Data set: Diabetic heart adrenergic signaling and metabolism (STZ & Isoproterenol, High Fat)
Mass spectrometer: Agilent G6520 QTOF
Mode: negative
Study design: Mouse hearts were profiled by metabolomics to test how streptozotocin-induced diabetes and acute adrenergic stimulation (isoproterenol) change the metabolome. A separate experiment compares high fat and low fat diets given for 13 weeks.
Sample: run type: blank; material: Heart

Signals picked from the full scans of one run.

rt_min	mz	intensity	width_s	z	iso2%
31.58	289.059	9.9e2	20	-	-
31.58	327.234	5.5e2	27	-	-
31.59	759.979	9.6e2	75	-	-
31.59	380.977	6.5e2	6	-	-
31.59	171.136	5.6e2	8	-	-
31.61	444.136	6.0e2	22	-	-
31.63	325.187	6.6e2	6	-	-
31.64	136.892	6.3e2	54	-	-
31.64	197.811	5.7e2	16	-	-
31.66	709.466	9.9e2	18	-	-
31.66	330.919	7.7e2	47	-	-
31.66	177.043	7.3e2	22	-	-
31.66	721.969	5.9e2	10	-	-
31.66	276.932	5.8e2	16	-	-
31.68	465.125	1.1e3	14	-	-
31.68	735.473	8.9e2	26	-	-
31.68	241.218	6.0e2	15	-	-
31.69	795.479	9.6e2	86	1	-
31.69	1025.358	8.7e2	38	-	-
31.69	180.991	5.3e2	38	-	-
31.73	702.531	7.4e2	13	-	-
31.73	693.968	6.5e2	5	-	-
31.73	392.290	6.4e2	11	-	-
31.73	343.999	6.3e2	7	-	-
31.73	367.243	6.2e2	28	-	-
31.74	285.099	8.5e2	30	-	-
31.74	120.038	7.6e2	115	-	-
31.74	1024.364	7.4e2	48	-	-
31.74	760.492	7.3e2	6	-	-
31.76	325.031	8.4e2	35	-	-
31.76	872.686	7.1e2	48	-	-
31.76	234.923	5.3e2	25	-	-
31.79	749.493	6.4e2	16	-	-
31.81	1159.992	9.9e2	263	-	-
31.81	848.655	7.8e2	6	-	-
31.81	311.167	7.2e2	49	-	-
31.81	754.581	6.1e2	38	-	-
31.83	271.101	6.0e2	11	-	-
31.83	171.138	6.0e2	9	-	-
31.84	599.232	6.5e2	33	-	-
